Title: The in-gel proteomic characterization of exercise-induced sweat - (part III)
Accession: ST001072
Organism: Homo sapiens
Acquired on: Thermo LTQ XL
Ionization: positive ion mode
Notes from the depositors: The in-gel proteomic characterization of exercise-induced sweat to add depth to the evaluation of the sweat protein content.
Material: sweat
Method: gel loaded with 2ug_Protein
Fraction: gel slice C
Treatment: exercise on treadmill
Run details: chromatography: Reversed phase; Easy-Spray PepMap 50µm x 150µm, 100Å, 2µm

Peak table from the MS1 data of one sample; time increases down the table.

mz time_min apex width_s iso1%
864.239 16.48 8.1e3 38 -
1277.006 16.61 2.3e4 126 110
758.451 16.61 2.3e4 161 40
826.284 16.61 2.0e4 126 -
1196.481 16.61 1.9e4 126 -
804.455 16.61 1.6e4 44 -
848.267 16.61 1.4e4 103 -
841.437 16.61 1.2e4 98 -
409.181 16.61 9.9e3 105 -
541.252 16.61 9.3e3 51 -
877.405 16.61 9.1e3 98 -
939.218 16.73 1.6e4 111 -
864.315 16.73 1.2e4 95 -
812.296 16.73 1.1e4 66 -
677.353 16.73 1.0e4 73 -
903.246 16.73 8.8e3 53 -
750.318 16.86 5.4e4 95 -
697.330 16.86 5.2e4 75 25
518.301 16.86 2.7e4 112 -
521.304 16.86 1.7e4 118 -
555.243 16.86 1.4e4 119 -
757.271 16.86 1.3e4 59 -
690.251 16.86 1.2e4 111 -
752.356 16.86 9.3e3 104 -
712.292 16.97 3.9e4 125 31
803.244 16.97 3.7e4 125 26
698.303 16.97 2.3e4 111 40
616.270 16.97 1.0e4 66 -
945.234 16.97 8.6e3 75 -
744.301 17.09 3.3e4 95 -
630.319 17.09 1.7e4 111 -
574.196 17.09 1.6e4 103 -
810.262 17.09 1.3e4 90 -
810.322 17.09 1.1e4 119 -
623.346 17.09 1.1e4 44 -
613.250 17.09 1.0e4 118 -
622.289 17.09 9.3e3 36 -
379.729 17.09 9.1e3 73 -
673.286 17.21 6.8e4 125 38
573.298 17.21 5.2e4 117 -
413.215 17.21 3.6e4 168 -
742.351 17.21 2.9e4 95 -
689.251 17.21 2.6e4 176 -
401.286 17.21 2.2e4 122 -
469.751 17.21 2.2e4 115 -
768.835 17.21 1.7e4 80 -
688.190 17.21 1.2e4 65 -
388.255 17.21 1.2e4 133 -
470.873 17.21 1.1e4 353 -
797.350 17.21 1.0e4 73 -
773.255 17.21 9.3e3 29 -
653.279 17.21 8.7e3 44 -
416.035 17.21 7.6e3 66 -
944.514 17.34 5.4e4 44 40
546.323 17.34 2.5e4 51 -
728.264 17.34 2.0e4 80 -
966.496 17.34 1.8e4 51 -
727.256 17.34 1.4e4 81 -
725.332 17.34 1.3e4 115 -
477.278 17.34 1.3e4 88 -
360.151 17.34 1.2e4 88 -
891.239 17.34 9.8e3 95 -
694.250 17.34 9.7e3 44 -
827.288 17.34 9.0e3 36 -
419.232 17.34 8.7e3 37 -
591.231 17.34 7.5e3 44 -
377.177 17.46 4.6e4 125 -
679.387 17.46 3.2e4 108 54
734.285 17.46 3.2e4 116 -
531.236 17.46 3.1e4 153 -
767.272 17.46 2.9e4 95 35
749.254 17.46 2.5e4 145 -
751.320 17.46 1.9e4 103 -
705.222 17.46 1.7e4 73 -
695.268 17.46 1.7e4 95 -
435.197 17.46 1.5e4 118 -
764.335 17.46 1.4e4 80 -
847.276 17.46 1.1e4 73 -
543.171 17.46 9.2e3 58 -
755.263 17.58 5.4e4 117 35
771.236 17.58 2.7e4 138 -
569.248 17.58 2.7e4 137 -
475.286 17.58 2.5e4 101 -
833.285 17.58 2.3e4 130 -
730.312 17.58 2.1e4 58 -
869.257 17.58 1.9e4 101 -
745.305 17.58 1.7e4 51 -
580.252 17.58 1.7e4 88 -
793.257 17.58 1.5e4 95 -
581.287 17.58 1.4e4 65 -
470.253 17.58 1.0e4 80 -
660.281 17.71 6.8e4 29 -
572.302 17.71 4.3e4 29 -
553.274 17.71 3.8e4 125 -
443.260 17.71 3.5e4 29 -
430.193 17.71 3.1e4 49 -
758.290 17.71 2.8e4 50 -
721.373 17.71 2.5e4 138 -
546.754 17.71 1.9e4 138 -
366.138 17.71 1.5e4 65 -
1009.479 17.71 1.4e4 44 -
515.304 17.71 1.3e4 73 -
402.245 17.82 6.8e4 183 -
552.214 17.82 4.3e4 160 -
764.797 17.82 3.6e4 71 79
838.335 17.82 3.1e4 41 -
359.156 17.82 2.9e4 72 -
599.277 17.82 1.7e4 109 -
880.277 17.82 1.4e4 145 -
660.190 17.94 2.3e4 175 -
536.212 18.06 6.6e4 50 -
821.373 18.06 6.3e4 27 113
557.248 18.06 6.3e4 64 -
790.747 18.06 5.3e4 27 93
385.219 18.06 4.5e4 50 -
798.729 18.06 3.8e4 50 -
381.716 18.06 3.6e4 35 -
1558.507 18.06 3.3e4 42 -
793.754 18.06 3.2e4 58 -
499.322 18.06 3.1e4 122 -
372.199 18.06 3.1e4 35 -
832.865 18.06 3.1e4 50 -
368.192 18.06 3.0e4 57 -
480.280 18.06 2.7e4 102 -
528.207 18.06 2.3e4 42 62
689.356 18.06 2.3e4 130 -
1092.504 18.06 1.8e4 108 -
557.747 18.06 1.4e4 64 -
703.396 18.06 1.3e4 153 -
367.208 18.06 1.2e4 130 -
776.751 18.17 7.0e4 58 61
736.292 18.17 5.9e4 42 -
952.367 18.17 5.9e4 35 29
787.741 18.17 5.8e4 42 54
422.170 18.17 5.0e4 42 -
761.763 18.17 4.7e4 58 135
665.254 18.17 4.4e4 35 -
782.765 18.17 4.2e4 50 69
1536.524 18.17 4.1e4 35 -
1542.542 18.17 3.9e4 35 63
776.251 18.17 3.4e4 58 -
361.182 18.17 3.1e4 168 -
787.241 18.17 3.0e4 42 -
561.246 18.17 2.8e4 48 -
353.681 18.17 2.8e4 115 -
782.254 18.17 2.7e4 35 -
616.364 18.17 2.3e4 102 -
788.426 18.17 2.0e4 115 -
732.399 18.17 1.7e4 57 -
603.370 18.17 1.5e4 146 -
726.364 18.17 1.4e4 50 -
624.309 18.17 1.4e4 73 -
649.206 18.29 6.3e4 36 -
534.313 18.29 3.5e4 36 -
364.160 18.29 3.5e4 29 -
795.387 18.29 3.5e4 87 -
547.217 18.29 3.2e4 58 -
699.269 18.29 3.1e4 65 95
719.294 18.29 2.7e4 130 -
858.351 18.29 1.9e4 138 -
704.287 18.29 1.7e4 58 -
562.170 18.29 1.3e4 168 -
572.236 18.29 1.2e4 73 -
616.771 18.40 6.5e4 36 -
772.757 18.40 5.7e4 50 92
432.190 18.40 5.5e4 65 -
704.381 18.40 5.1e4 125 -
418.229 18.40 4.9e4 138 -
601.365 18.40 3.6e4 168 -
809.261 18.40 2.9e4 176 -
676.259 18.40 2.3e4 65 -
546.196 18.40 1.9e4 183 -
794.746 18.40 1.7e4 45 -
709.349 18.40 1.3e4 153 -
1382.517 18.52 4.9e4 66 54
778.781 18.52 3.5e4 31 67
775.772 18.52 2.6e4 31 -
702.753 18.52 2.4e4 52 -
810.769 18.52 2.3e4 53 -
742.273 18.52 1.9e4 45 -
682.172 18.52 1.8e4 206 -
631.340 18.52 1.5e4 72 -
599.774 18.52 1.4e4 53 -
828.421 18.52 1.3e4 35 -
1188.519 18.52 1.3e4 46 -
381.211 18.52 1.3e4 161 -
676.386 18.65 6.2e4 90 41
594.762 18.65 5.5e4 88 63
618.266 18.65 4.5e4 61 -
729.764 18.65 3.6e4 38 -
802.782 18.65 2.2e4 46 -
603.307 18.65 2.1e4 109 -
437.223 18.91 3.8e4 38 -
1015.439 18.91 2.5e4 91 -
508.223 18.91 1.6e4 99 -
559.234 18.91 1.6e4 38 -
540.568 19.03 7.2e4 22 -
610.721 19.03 6.1e4 30 46
724.274 19.03 6.1e4 52 24
1472.506 19.03 5.5e4 30 68
752.726 19.03 5.3e4 52 47
871.309 19.03 4.4e4 37 -
755.730 19.03 4.3e4 37 63
716.762 19.03 4.2e4 30 70
1220.436 19.03 3.4e4 44 84
653.237 19.03 3.3e4 30 -
758.740 19.03 3.1e4 30 -
993.374 19.03 3.1e4 30 -
538.210 19.03 3.0e4 30 -
654.280 19.03 2.9e4 53 -
748.732 19.03 2.8e4 44 -
1000.353 19.03 2.6e4 37 -
491.460 19.03 2.3e4 38 -
705.385 19.03 1.8e4 125 -
451.181 19.03 1.6e4 30 -
693.767 19.03 1.6e4 37 -
763.715 19.15 2.4e4 52 -
378.180 19.15 2.1e4 68 -
737.739 19.15 2.0e4 75 -
580.223 19.15 1.5e4 52 -
781.899 19.15 1.4e4 30 -
360.027 19.15 1.1e4 76 -
646.359 19.15 1.1e4 45 -
594.246 19.28 6.6e4 30 -
575.757 19.28 3.3e4 45 -
758.225 19.28 1.7e4 68 -
801.340 19.28 1.6e4 52 -
394.160 19.28 1.2e4 44 -
528.244 19.28 1.1e4 61 -
628.339 19.41 5.4e4 45 -
1071.389 19.41 4.0e4 37 62
751.747 19.41 3.0e4 29 70
754.756 19.41 2.8e4 37 -
680.262 19.41 1.9e4 29 -
885.327 19.41 1.6e4 37 -
617.729 19.41 1.5e4 37 -
698.366 19.41 1.4e4 52 -
433.171 19.41 1.4e4 60 -
642.290 19.41 1.1e4 37 -
508.774 19.53 2.6e4 29 -
502.322 19.64 7.1e4 37 -
371.228 19.64 6.7e4 91 -
796.383 19.64 6.7e4 30 -
759.280 19.64 6.5e4 30 -
388.205 19.64 6.3e4 22 -
707.248 19.64 5.8e4 22 -
772.784 19.64 5.7e4 61 -
785.874 19.64 5.7e4 22 106
1547.797 19.64 5.5e4 22 -
654.313 19.64 5.1e4 37 -
803.865 19.64 5.0e4 22 94
472.899 19.64 4.3e4 22 -
835.343 19.64 4.2e4 30 -
812.350 19.64 4.0e4 22 -
644.306 19.64 3.9e4 22 -
453.270 19.64 3.7e4 22 -
450.110 19.64 3.6e4 30 -
820.333 19.64 3.4e4 22 70
550.210 19.64 3.3e4 22 -
588.790 19.64 3.2e4 60 50
775.904 19.64 3.1e4 22 -
359.101 19.64 2.9e4 22 -
727.470 19.64 2.3e4 30 -
801.861 19.64 2.2e4 30 -
531.258 19.64 2.2e4 22 -
1016.543 19.64 2.1e4 45 -
390.180 19.64 2.1e4 22 -
740.282 19.77 3.6e4 83 -
523.242 19.77 1.7e4 63 -
577.749 19.77 1.5e4 45 -
730.407 19.77 1.2e4 53 -
729.351 19.90 3.5e4 39 99
853.300 19.90 2.3e4 53 -
569.535 19.90 1.9e4 53 74
701.293 19.90 1.8e4 45 -
520.941 20.04 5.8e4 29 -
568.868 20.04 3.5e4 53 41
780.908 20.04 3.4e4 29 -
868.890 20.04 2.6e4 37 -
566.267 20.04 2.1e4 72 -
521.609 20.04 1.8e4 60 -
566.929 20.04 1.3e4 39 -
721.248 20.17 4.2e4 53 -
576.941 20.17 2.3e4 33 108
864.907 20.17 1.8e4 26 -
573.540 20.17 1.8e4 50 -
779.292 20.17 1.4e4 31 123
689.345 20.17 1.4e4 64 -
699.376 20.29 6.6e4 60 -
499.297 20.29 6.0e4 73 18
745.273 20.29 5.6e4 46 60
933.350 20.29 5.4e4 31 -
940.370 20.29 4.7e4 19 -
956.336 20.29 4.1e4 25 -
548.234 20.29 4.0e4 25 -
791.392 20.29 3.5e4 31 51
926.378 20.29 3.1e4 25 -
510.267 20.29 1.8e4 41 -
711.344 20.29 1.3e4 60 -
759.280 20.39 5.6e4 31 55
477.197 20.39 5.2e4 38 -
462.213 20.39 4.2e4 55 38
945.363 20.39 3.9e4 38 -
499.287 20.39 3.8e4 168 -
489.736 20.39 3.8e4 38 -
459.697 20.39 3.7e4 45 69
444.244 20.39 2.9e4 25 -
710.393 20.39 2.8e4 59 -
385.255 20.39 2.7e4 38 -
685.278 20.39 2.4e4 37 -
962.428 20.39 2.1e4 31 -
694.288 20.39 1.7e4 79 -
575.317 20.39 1.6e4 74 -
377.153 20.39 1.5e4 74 -
459.187 20.39 1.5e4 52 -
431.718 20.39 1.4e4 30 -
590.351 20.39 1.3e4 45 -
519.138 20.39 1.1e4 92 -
512.222 20.48 4.7e4 31 -
376.150 20.48 3.0e4 31 -
503.738 20.48 2.9e4 24 -
703.363 20.48 2.8e4 31 -
427.217 20.48 2.4e4 18 -
978.407 20.48 2.2e4 45 -
520.239 20.58 6.7e4 26 -
391.128 20.58 4.1e4 30 -
716.753 20.58 4.0e4 52 -
1064.414 20.58 3.9e4 45 -
515.243 20.58 3.3e4 24 -
589.258 20.58 2.2e4 102 -
460.148 20.58 2.1e4 30 -
449.202 20.58 2.0e4 30 -
660.794 20.58 1.7e4 48 84
373.097 20.58 1.1e4 55 -
372.232 20.58 9.6e3 48 -
698.259 20.68 6.5e4 33 -
587.750 20.68 4.4e4 20 -
689.370 20.68 2.8e4 61 -
1186.522 20.68 2.7e4 55 -
602.143 20.79 1.6e4 36 -
431.085 20.79 1.2e4 143 -
1334.467 21.03 2.8e4 49 -
711.309 21.15 6.3e4 62 -
600.772 21.15 5.7e4 29 50
730.320 21.15 5.3e4 35 94
841.775 21.15 3.5e4 35 -
747.307 21.15 2.4e4 109 -
737.328 21.28 6.2e4 35 -
542.258 21.28 5.4e4 35 -
567.270 21.28 4.3e4 55 -
554.274 21.39 6.7e4 27 42
1107.541 21.39 6.6e4 20 53
771.284 21.39 6.2e4 48 -
680.271 21.39 5.6e4 28 -
802.265 21.39 5.5e4 35 -
861.390 21.39 4.8e4 27 -
489.277 21.39 4.5e4 28 -
908.446 21.39 3.9e4 20 63
666.762 21.39 3.0e4 42 -
545.768 21.39 2.7e4 40 -
1157.512 21.39 2.6e4 27 -
371.315 21.39 1.5e4 898 -
933.350 21.49 6.4e4 27 -
518.263 21.49 3.8e4 34 -
579.260 21.49 2.8e4 27 -
560.302 21.49 2.3e4 129 -
599.375 21.62 5.5e4 70 -
514.258 21.62 2.6e4 27 -
735.254 21.62 1.6e4 70 -
518.220 21.62 1.1e4 70 -
810.383 21.73 6.5e4 35 -
462.085 21.73 4.2e4 144 -
470.333 21.73 3.3e4 27 -
826.356 21.73 2.6e4 27 -
701.401 21.83 6.6e4 27 45
1254.605 21.83 5.7e4 21 -
357.249 21.83 4.9e4 35 -
591.256 21.83 4.7e4 21 -
416.195 21.83 4.4e4 42 -
459.035 21.83 3.8e4 114 -
816.401 21.83 3.6e4 27 -
500.225 21.83 2.8e4 42 -
477.197 21.83 1.1e4 36 -
477.583 21.95 7.2e4 28 -
708.138 21.95 3.2e4 102 -
478.250 21.95 2.5e4 22 -
686.156 22.07 2.3e4 102 -
1362.530 22.20 5.9e4 30 70
740.786 22.32 6.8e4 30 -
1152.512 22.32 4.6e4 37 -
783.294 22.32 1.9e4 30 -
508.274 22.32 1.4e4 66 -
709.141 22.32 1.3e4 37 -
579.240 22.45 7.2e4 30 -
998.503 22.45 4.3e4 36 -
499.754 22.45 2.4e4 44 -
1157.474 22.45 1.8e4 45 -
1291.502 22.45 1.4e4 66 -
1022.437 22.57 7.4e4 36 40
511.722 22.57 5.8e4 29 38
